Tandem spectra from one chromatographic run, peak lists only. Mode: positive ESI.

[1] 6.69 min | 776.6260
• 774.0712[32]
• 758.5380[90]
• 718.5711[339]
• 635.5300[696]
• 634.5258[83]
• 633.5258[50]
• 591.5346[127]
• 510.2893[65]
• 509.2869[65]
• 508.2833[27]
• 392.2818[260]
• 391.2791[508]
• 390.2747[390]
• 387.2798[703]
• 386.2766[999]
• 385.2725[561]
• 341.2935[39]
• 340.2934[72]
• 339.2894[75]
• 293.3043[25]
• 184.0729[79]

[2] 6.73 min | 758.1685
• 756.5465[30]
• 739.6123[21]
• 734.5696[33]
• 698.4796[37]
• 574.4840[23]
• 552.5043[16]
• 185.0754[41]
• 184.0728[999]
• 125.0002[27]

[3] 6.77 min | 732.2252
• 730.2807[12]
• 714.6052[56]
• 713.6351[17]
• 713.5925[78]
• 591.5370[19]
• 591.5079[24]
• 552.5435[27]
• 551.5583[29]
• 550.5432[17]
• 549.5474[24]
• 548.5453[21]
• 533.5560[13]
• 266.2724[24]
• 265.2636[12]
• 264.2693[26]
• 185.0791[57]
• 184.0729[999]
• 125.0017[26]

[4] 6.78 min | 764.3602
• 187.0805[97]
• 186.0773[441]
• 185.0768[471]
• 184.0731[999]

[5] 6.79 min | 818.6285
• 760.5831[999]
• 677.5484[96]
• 633.5720[24]
• 184.0725[163]

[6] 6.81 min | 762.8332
• 760.1609[141]
• 498.3431[24]
• 497.3411[30]
• 186.0772[342]
• 185.0755[591]
• 184.0728[999]
• 125.0000[75]
• 86.0974[31]

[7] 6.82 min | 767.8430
• 765.1030[20]
• 761.5867[47]
• 760.5725[56]
• 750.5251[20]
• 713.4439[26]
• 708.5125[99]
• 627.5333[711]
• 626.5221[999]
• 625.5352[18]
• 625.5107[28]
• 584.5425[41]
• 578.5074[65]
• 340.3086[27]
• 340.2866[38]
• 339.2842[60]
• 187.0744[30]
• 184.0727[181]

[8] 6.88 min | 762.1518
• 760.1577[19]
• 759.1577[33]
• 497.3432[12]
• 186.0772[45]
• 185.0756[293]
• 184.0727[999]
• 166.0623[11]
• 124.9997[63]
• 86.0975[27]

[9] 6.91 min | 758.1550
• 755.1995[14]
• 740.6039[756]
• 739.6278[25]
• 739.5988[32]
• 596.5633[26]
• 578.5511[223]
• 576.5573[14]
• 560.5372[195]
• 548.5469[35]
• 264.2683[98]
• 250.2486[14]
• 185.0771[34]
• 184.0726[999]
• 125.0000[26]

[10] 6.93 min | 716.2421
• 699.4271[344]
• 601.5329[584]
• 601.5147[106]
• 575.5265[312]
• 575.5040[779]
• 575.4821[208]
• 574.5027[415]
• 573.5322[208]
• 390.2851[86]
• 390.2656[257]
• 341.3112[160]
• 340.2927[999]
• 339.2893[239]
• 184.0756[411]

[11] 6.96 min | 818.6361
• 760.5853[742]
• 677.5494[347]
• 633.5812[999]
• 184.0733[94]

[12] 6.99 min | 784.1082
• 782.5463[20]
• 781.6097[24]
• 766.6385[55]
• 766.6084[92]
• 765.6305[134]
• 760.5887[66]
• 752.5510[19]
• 725.4924[68]
• 724.5438[25]
• 724.4926[304]
• 724.4537[25]
• 621.5923[33]
• 604.5502[53]
• 603.5864[22]
• 601.5170[21]
• 601.4919[26]
• 600.5067[267]
• 586.5634[38]
• 585.5561[38]
• 578.5330[61]
• 263.2571[28]
• 185.0761[56]
• 184.0735[999]
• 146.9808[44]
• 124.9997[53]

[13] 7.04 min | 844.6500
• 786.5995[232]
• 659.5952[999]
• 352.2849[13]
• 184.0734[30]

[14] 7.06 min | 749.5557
• 732.5696[47]
• 608.5660[14]
• 570.5174[270]
• 569.5110[67]
• 552.5065[999]
• 551.5027[221]
• 342.3087[27]
• 341.3049[26]
• 314.2776[470]
• 313.2741[585]
• 286.2462[19]
• 285.2426[29]
• 185.0761[28]
• 184.0733[157]

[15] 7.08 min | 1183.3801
• 1183.3810[999]
• 1178.0383[25]
• 1177.7118[85]
• 1177.3815[23]
• 1173.7639[24]
• 1173.2567[107]
• 1139.7020[20]
• 1139.3638[55]
• 1124.2172[14]
• 1123.7240[69]
• 1120.6917[104]
• 1120.3586[321]
• 1113.6267[14]
• 1087.6644[19]
• 1087.3375[87]
• 1050.6954[20]
• 1050.1920[89]
• 1015.5555[16]
• 1014.5674[36]
• 994.1445[16]
• 993.6512[66]
• 980.6576[13]
• 937.6092[20]
• 937.1073[78]
• 902.4785[31]
• 887.5719[46]
• 831.0344[36]
• 826.4797[12]
• 803.4041[29]
• 713.3907[28]
• 614.3300[38]
• 588.3147[34]
• 515.2651[13]
• 402.2342[18]
• 289.1507[62]
• 190.0823[14]

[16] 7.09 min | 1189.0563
• 1189.0631[115]
• 1184.0610[48]
• 1183.7194[282]
• 1183.3848[999]
• 1178.0499[23]
• 1177.7106[78]
• 1177.3801[22]
• 1173.7656[17]
• 1173.2589[85]
• 1139.7032[12]
• 1139.3701[59]
• 1124.2090[14]
• 1123.7274[52]
• 1121.0417[21]
• 1120.6942[88]
• 1120.3599[323]
• 1087.6562[14]
• 1087.3378[74]
• 1050.1951[66]
• 1049.6328[12]
• 1014.5597[31]
• 993.6444[51]
• 937.1116[63]
• 927.5373[12]
• 902.4747[22]
• 887.5753[29]
• 831.0358[23]
• 803.3943[11]
• 781.5070[12]
• 716.3713[13]
• 713.4003[28]
• 614.3304[34]
• 588.3178[28]
• 402.2341[20]
• 289.1524[49]
• 190.0829[11]

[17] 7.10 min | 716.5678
• 714.2765[31]
• 698.5438[35]
• 601.5212[226]
• 575.5303[999]
• 574.5320[51]
• 573.5261[31]
• 463.2979[27]
• 462.2861[26]
• 392.2885[77]
• 391.2801[79]
• 390.2826[60]
• 380.2859[32]
• 379.2849[32]
• 378.2743[199]
• 377.2632[221]
• 376.2607[169]
• 341.2950[308]
• 340.2929[559]
• 339.2889[318]
• 338.2742[73]
• 337.2793[50]
• 327.2821[110]
• 326.2758[188]
• 325.2733[104]
• 184.0739[73]

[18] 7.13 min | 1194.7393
• 1194.7300[97]
• 1189.4435[21]
• 1189.4075[78]
• 1189.0604[137]
• 1184.0574[50]
• 1183.7117[357]
• 1183.5129[29]
• 1183.3864[999]
• 1179.6049[20]
• 1177.7117[99]
• 1173.2506[87]
• 1161.6434[20]
• 1143.6335[21]
• 1139.7041[21]
• 1139.3730[80]
• 1123.7219[38]
• 1121.0167[40]
• 1120.7072[77]
• 1120.3610[289]
• 1116.5857[34]
• 1087.6486[39]
• 1087.3303[111]
• 1050.1901[60]
• 953.5367[32]
• 937.1126[27]
• 902.4689[37]
• 897.4914[31]
• 887.5552[20]
• 841.4435[25]
• 841.4034[31]
• 731.4069[45]
• 713.3994[26]
• 619.3003[30]
• 596.3324[21]
• 574.5296[22]
• 289.1487[47]

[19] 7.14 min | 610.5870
• 610.5858[999]
• 608.6354[9]
• 593.5067[27]
• 592.5610[267]
• 575.4957[90]
• 574.5499[75]
• 574.4871[6]
• 562.5557[22]
• 552.5477[8]
• 534.5165[32]
• 339.2806[25]
• 338.2762[30]
• 337.2699[12]
• 328.3187[6]
• 313.2656[22]
• 312.2638[29]
• 311.2563[24]
• 283.2615[6]
• 282.2770[13]
• 264.2682[96]
• 252.2661[19]
• 59.0629[133]

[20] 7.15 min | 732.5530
• 732.5589[999]
• 591.5325[961]
• 185.0753[10]
• 184.0721[147]

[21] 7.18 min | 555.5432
• 555.5450[228]
• 537.5306[999]
• 536.5402[46]
• 535.5275[85]
• 519.5294[62]
• 507.5152[21]
• 285.2891[17]
• 284.2889[51]
• 283.2838[38]
• 282.2818[23]
• 267.2747[67]
• 266.2734[185]
• 265.2715[252]
• 264.2674[124]
• 254.2731[21]
• 253.2732[34]
• 252.2653[10]

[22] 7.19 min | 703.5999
• 701.3015[42]
• 685.5355[148]
• 562.5273[850]
• 561.5240[97]
• 544.5164[24]
• 463.3016[113]
• 462.2990[76]
• 439.3012[25]
• 438.3001[24]
• 437.2854[46]
• 436.2823[42]
• 393.2950[16]
• 392.2944[15]
• 391.2808[362]
• 390.2773[341]
• 365.2651[566]
• 364.2617[634]
• 340.2932[999]
• 339.2895[945]
• 314.2781[528]
• 313.2745[577]
• 312.2625[29]
• 311.2581[27]
• 308.2967[16]
• 306.2873[16]
• 305.2847[17]
• 293.3037[20]
• 292.2991[22]
• 280.2717[59]
• 279.2684[60]
• 267.2884[41]
• 266.2835[69]
• 265.2525[28]
• 257.2494[16]
• 135.1163[23]
• 121.1012[20]

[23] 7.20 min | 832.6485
• 832.6545[547]
• 774.5992[999]
• 745.5848[11]
• 652.5993[17]
• 264.2738[10]
• 184.0718[110]

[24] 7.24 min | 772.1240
• 754.6177[999]
• 631.5645[14]
• 630.5481[70]
• 610.5769[55]
• 592.5641[354]
• 576.5689[31]
• 574.5535[285]
• 562.5538[45]
• 328.3232[10]
• 264.2673[111]
• 252.2698[16]
• 185.0753[31]
• 184.0719[247]

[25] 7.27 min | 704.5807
• 702.3073[28]
• 686.5392[74]
• 563.5349[999]
• 562.5282[81]
• 561.5236[52]
• 464.3038[44]
• 463.3016[43]
• 462.2962[16]
• 439.3003[13]
• 438.2899[16]
• 437.2834[14]
• 394.2988[34]
• 393.2951[48]
• 392.2841[106]
• 391.2792[118]
• 390.2763[71]
• 366.2668[193]
• 365.2635[322]
• 364.2606[232]
• 341.2951[455]
• 340.2923[697]
• 339.2892[426]
• 315.2795[107]
• 314.2762[206]
• 313.2710[185]
• 312.2596[88]
• 311.2582[57]
• 308.2970[13]
• 281.2738[15]
• 280.2701[27]
• 279.2691[23]
• 267.2850[23]
• 266.2823[19]
• 135.1176[12]

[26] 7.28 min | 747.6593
• 745.2224[91]
• 509.3787[18]
• 185.0754[348]
• 184.0724[999]
• 124.9993[44]
• 86.0971[18]

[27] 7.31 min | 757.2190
• 746.6012[45]
• 739.6299[801]
• 738.6168[999]
• 595.6187[20]
• 595.5829[26]
• 595.5579[15]
• 594.5820[82]
• 588.5452[27]
• 587.5570[12]
• 587.5356[55]
• 577.5948[80]
• 577.5688[190]
• 576.5720[484]
• 561.5804[17]
• 560.5776[39]
• 560.5531[24]
• 559.5708[44]
• 559.5507[35]
• 558.5604[137]
• 546.5699[17]
• 546.5488[23]
• 312.3272[26]
• 282.2952[10]
• 282.2750[39]
• 265.2737[87]
• 264.2692[438]
• 252.2866[12]
• 252.2700[31]

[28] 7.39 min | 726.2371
• 611.5450[95]
• 585.5315[372]
• 390.2731[205]
• 388.2612[720]
• 339.2909[999]
• 337.2768[191]
• 308.2965[61]

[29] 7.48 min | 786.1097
• 768.6318[653]
• 767.6470[77]
• 624.5931[26]
• 623.6108[24]
• 606.5813[218]
• 605.5999[28]
• 588.5686[174]
• 576.5667[29]
• 264.2676[67]
• 185.0750[22]
• 184.0727[999]
• 124.9993[29]

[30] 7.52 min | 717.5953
• 715.2683[23]
• 699.5514[83]
• 576.5436[562]
• 575.5402[51]
• 558.5364[19]
• 463.3007[89]
• 462.2996[58]
• 453.3143[19]
• 452.3120[14]
• 393.2946[77]
• 392.2909[77]
• 379.2796[470]
• 378.2762[449]
• 340.2928[999]
• 339.2892[966]
• 326.2763[127]
• 325.2724[136]
• 309.2995[14]
• 308.2988[15]
• 294.2870[47]
• 293.2843[47]
• 281.3044[30]
• 280.2991[35]
• 266.2554[15]
• 265.2520[19]
• 184.0725[11]
• 135.1162[17]
• 121.1015[14]

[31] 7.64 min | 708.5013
• 708.5071[999]
• 667.2504[14]
• 667.2287[7]
• 663.4500[543]
• 607.3892[224]
• 551.3591[12]
• 551.3253[97]
• 495.2711[103]
• 439.2137[23]
• 439.1886[6]
• 429.2369[6]
• 383.1367[9]

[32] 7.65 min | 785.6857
• 783.1304[39]
• 767.6438[90]
• 726.4935[22]
• 623.6155[999]
• 622.6111[147]
• 605.6033[579]
• 604.6000[99]
• 602.5188[22]
• 587.6017[30]
• 184.0731[898]

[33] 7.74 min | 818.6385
• 801.6650[627]
• 800.6715[12]
• 783.6548[999]
• 782.6562[24]
• 760.5848[103]
• 731.5765[54]
• 639.6116[34]
• 633.5863[69]
• 621.5999[348]
• 620.5974[61]
• 605.6087[28]
• 603.5901[258]
• 602.5869[44]
• 591.5912[44]
• 590.5708[12]
• 339.2928[10]
• 265.2729[39]
• 264.2692[55]
• 184.0737[22]

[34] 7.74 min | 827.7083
• 810.6843[16]
• 809.6695[999]
• 808.6674[20]
• 665.6239[55]
• 648.6317[12]
• 647.6172[416]
• 646.6129[76]
• 631.6216[46]
• 630.6219[13]
• 629.6067[332]
• 628.6031[64]
• 617.6052[65]
• 616.6046[13]
• 282.2796[12]
• 265.2722[60]
• 264.2689[92]
• 252.2685[15]
• 184.0726[14]

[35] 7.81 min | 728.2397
• 710.5724[40]
• 589.5557[58]
• 587.5829[14]
• 587.5392[416]
• 462.3031[45]
• 462.2812[32]
• 390.2756[688]
• 341.3003[17]
• 339.2889[999]
• 337.2881[16]
• 292.3013[43]
• 135.1248[17]
• 97.1006[21]
• 57.0775[18]

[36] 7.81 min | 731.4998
• 729.2422[45]
• 713.5659[137]
• 590.5581[794]
• 589.5538[89]
• 572.5461[31]
• 467.3321[42]
• 466.3265[31]
• 463.3011[144]
• 462.2978[112]
• 449.3240[14]
• 448.3189[11]
• 393.2960[789]
• 392.2920[808]
• 340.2930[954]
• 339.2891[999]
• 338.2155[11]
• 309.2977[22]
• 308.3020[97]
• 307.3000[84]
• 295.3193[55]
• 294.3159[60]
• 290.2923[11]
• 289.2888[11]
• 266.2568[28]
• 265.2526[37]
• 248.2451[15]
• 247.2409[21]
• 149.1320[15]
• 135.1172[24]
• 121.1014[21]
• 95.0866[11]

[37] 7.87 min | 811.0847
• 793.6733[116]
• 792.6693[999]
• 790.1416[11]
• 648.6285[102]
• 631.6232[47]
• 630.6174[699]
• 614.6218[47]
• 613.6080[16]
• 612.6075[256]
• 600.6067[40]
• 282.2794[54]
• 265.2714[12]
• 264.2684[300]
• 252.2685[39]

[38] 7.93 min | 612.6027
• 595.5316[82]
• 577.5157[999]
• 575.6781[18]
• 339.2895[568]
• 313.2719[597]
• 311.2579[18]
• 265.2534[15]
• 264.2679[436]
• 247.2385[10]
• 239.2374[12]

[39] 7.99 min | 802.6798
• 802.6747[999]
• 784.6610[15]
• 661.6017[154]
• 660.6001[21]
• 659.6009[11]
• 640.6236[350]
• 622.6108[204]
• 604.6019[12]
• 284.2928[7]
• 185.0764[16]
• 184.0731[163]

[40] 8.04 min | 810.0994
• 792.6677[999]
• 750.5720[19]
• 648.6329[84]
• 630.6160[410]
• 614.6294[14]
• 612.6086[109]
• 280.2628[13]
• 264.2690[16]
• 262.2521[152]

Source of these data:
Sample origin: Mus musculus
Study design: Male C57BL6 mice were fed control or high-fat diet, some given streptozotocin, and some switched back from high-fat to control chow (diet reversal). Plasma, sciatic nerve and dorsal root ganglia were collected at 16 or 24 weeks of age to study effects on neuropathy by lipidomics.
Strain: C57BL/6
Time: 16 weeks of age
Treatment: control diet
Material: sciatic nerve
Project: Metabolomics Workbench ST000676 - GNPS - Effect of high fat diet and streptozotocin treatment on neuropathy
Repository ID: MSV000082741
